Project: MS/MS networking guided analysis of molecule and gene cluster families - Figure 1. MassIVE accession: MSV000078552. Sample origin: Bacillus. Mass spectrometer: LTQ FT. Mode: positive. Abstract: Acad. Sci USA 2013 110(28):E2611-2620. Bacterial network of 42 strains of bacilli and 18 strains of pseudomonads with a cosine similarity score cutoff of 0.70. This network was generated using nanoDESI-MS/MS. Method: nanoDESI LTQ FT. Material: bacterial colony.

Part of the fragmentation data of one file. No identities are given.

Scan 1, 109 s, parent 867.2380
dominant | 707.2507, 708.2560, 809.3448, 810.2001, 851.5795, 852.5876
intermediate | 808.6244, 825.3385, 826.2428, 853.6741

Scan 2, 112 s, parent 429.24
dominant | 368.0422, 410.1602, 411.1849
intermediate | 266.1120, 338.1569, 339.1277, 369.0670, 382.0121, 384.0559, 385.1501

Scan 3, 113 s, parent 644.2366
dominant | 625.1196, 626.1583, 627.3638
intermediate | 515.9217, 517.3259, 558.9603, 571.2236, 599.5522, 600.3966, 601.2693

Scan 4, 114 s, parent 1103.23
dominant | 1027.9635, 1029.3577, 1057.7091, 1083.8778, 1084.7542, 1086.3583
intermediate | 1018.9141, 1030.5503, 1079.1727, 1085.5100

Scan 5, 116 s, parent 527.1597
dominant | 510.4282, 511.4508
intermediate | 347.1279, 348.2334, 366.1949, 431.4435, 443.3438, 468.4101, 470.7365, 512.4762

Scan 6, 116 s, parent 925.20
dominant | 769.2314, 851.3987, 867.2463, 906.8458, 907.8439
intermediate | 850.3826, 852.4385, 878.8271, 879.7300, 905.7683

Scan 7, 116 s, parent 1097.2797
dominant | 1049.8558, 1051.0140, 1052.7528, 1053.6190, 1060.1210, 1078.0382, 1078.6743, 1079.3629, 1080.1516
intermediate | 1067.4890

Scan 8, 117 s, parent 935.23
dominant | 915.7511, 916.4227, 917.0461, 917.8325
intermediate | 833.4402, 860.1278, 873.9355, 888.3419, 890.2640, 904.4351

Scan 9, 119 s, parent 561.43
dominant | 542.3242, 543.4338, 544.4415
intermediate | 501.4096, 502.5365, 503.6667, 514.3594, 515.3496, 516.4581, 517.3635

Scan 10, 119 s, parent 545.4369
dominant | 528.3911, 529.4257, 530.4960
intermediate | 419.3905, 486.4788, 487.5682, 489.3491, 501.4782, 502.3611, 503.3372

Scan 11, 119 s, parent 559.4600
dominant | 540.3961, 541.2463, 542.5245
intermediate | 431.2762, 499.3794, 512.3223, 513.3361, 514.2745, 515.2794, 516.1314

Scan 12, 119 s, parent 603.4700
dominant | 584.1578, 585.3541
intermediate | 488.1444, 527.2404, 528.2134, 556.5568, 557.3464, 558.3190, 559.3911, 586.4329

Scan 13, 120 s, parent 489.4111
dominant | 470.4007, 471.3407, 472.2433
intermediate | 415.1205, 428.2487, 429.1717, 443.2035, 444.2289, 445.2584, 459.2967

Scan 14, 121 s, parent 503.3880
dominant | 411.1125, 482.3335, 483.3656, 484.3767
intermediate | 151.1397, 345.3198, 388.1619, 455.2995, 456.2756, 457.4464

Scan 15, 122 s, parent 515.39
dominant | 496.3543, 497.3423, 498.3587
intermediate | 368.0226, 387.3731, 415.1055, 426.2255, 467.9836, 469.2595, 472.2668

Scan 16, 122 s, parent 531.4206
dominant | 514.6690, 515.5419, 516.4381
intermediate | 405.1701, 447.5274, 448.8889, 486.2206, 487.1156, 488.4057, 489.3381

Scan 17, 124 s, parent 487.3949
dominant | 468.3972, 469.3769, 470.3188
intermediate | 359.1554, 396.2100, 397.2140, 415.4244, 441.2564, 442.1904, 443.2178

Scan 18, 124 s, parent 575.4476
dominant | 554.3867, 555.4172, 556.4149
intermediate | 445.2114, 511.5905, 526.4685, 527.3569, 528.3143, 529.2797, 530.2598

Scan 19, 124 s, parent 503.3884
dominant | 486.5695, 487.3302
intermediate | 444.2664, 445.2144, 460.3621, 461.4782, 474.3656, 475.4100, 485.8847, 488.2175

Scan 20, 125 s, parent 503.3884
dominant | 480.3749, 481.3539, 482.4668
intermediate | 336.1401, 370.1991, 410.1362, 415.0655, 431.0235, 453.1500, 454.2402

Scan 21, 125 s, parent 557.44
dominant | 538.3660, 539.6637
intermediate | 457.2444, 496.3320, 497.2927, 510.3187, 511.3508, 512.2639, 513.3405, 514.2887

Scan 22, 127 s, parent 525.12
dominant | 506.1519, 507.2316, 508.0125
intermediate | 363.3674, 396.3024, 480.2073, 481.2136, 494.2080, 495.2336, 523.6065

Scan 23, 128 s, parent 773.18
dominant | 729.3448, 754.2848, 755.3411, 756.2778
intermediate | 671.2675, 689.2141, 712.4359, 726.3033, 727.1473, 728.2024

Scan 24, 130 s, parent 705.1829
dominant | 571.5162, 623.8311, 689.5725, 690.5510, 691.5048
intermediate | 587.4711, 635.1437, 661.7758, 663.5155, 664.3612

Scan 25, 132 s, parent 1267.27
dominant | 1191.3284
intermediate | 785.2361, 947.0983, 1109.2391, 1110.3334, 1192.4574, 1193.5068, 1247.0811, 1247.8385, 1248.8059

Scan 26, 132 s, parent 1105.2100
dominant | 1029.2789, 1030.3600, 1085.9752, 1087.0048
intermediate | 1031.2670, 1045.2455, 1058.2645, 1059.2183, 1060.1180, 1087.9374

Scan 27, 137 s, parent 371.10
dominant | 355.0815
intermediate | 129.1423, 147.0282, 241.2162, 259.1640, 353.0898

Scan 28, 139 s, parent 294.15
dominant | 275.1998, 277.1418
intermediate | 180.8690, 233.0793, 234.1522, 235.1665, 237.1133, 249.1688, 251.1508, 262.8281

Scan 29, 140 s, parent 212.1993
dominant | 141.1004, 166.2179, 183.1365, 193.0800, 194.1411
intermediate | 137.0310, 151.1029, 155.1290, 184.1109, 195.1666

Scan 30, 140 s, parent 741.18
dominant | 722.0468, 722.9866
intermediate | 549.9685, 579.2307, 649.8994, 651.4155, 667.9709, 696.4106, 710.2097, 723.8872
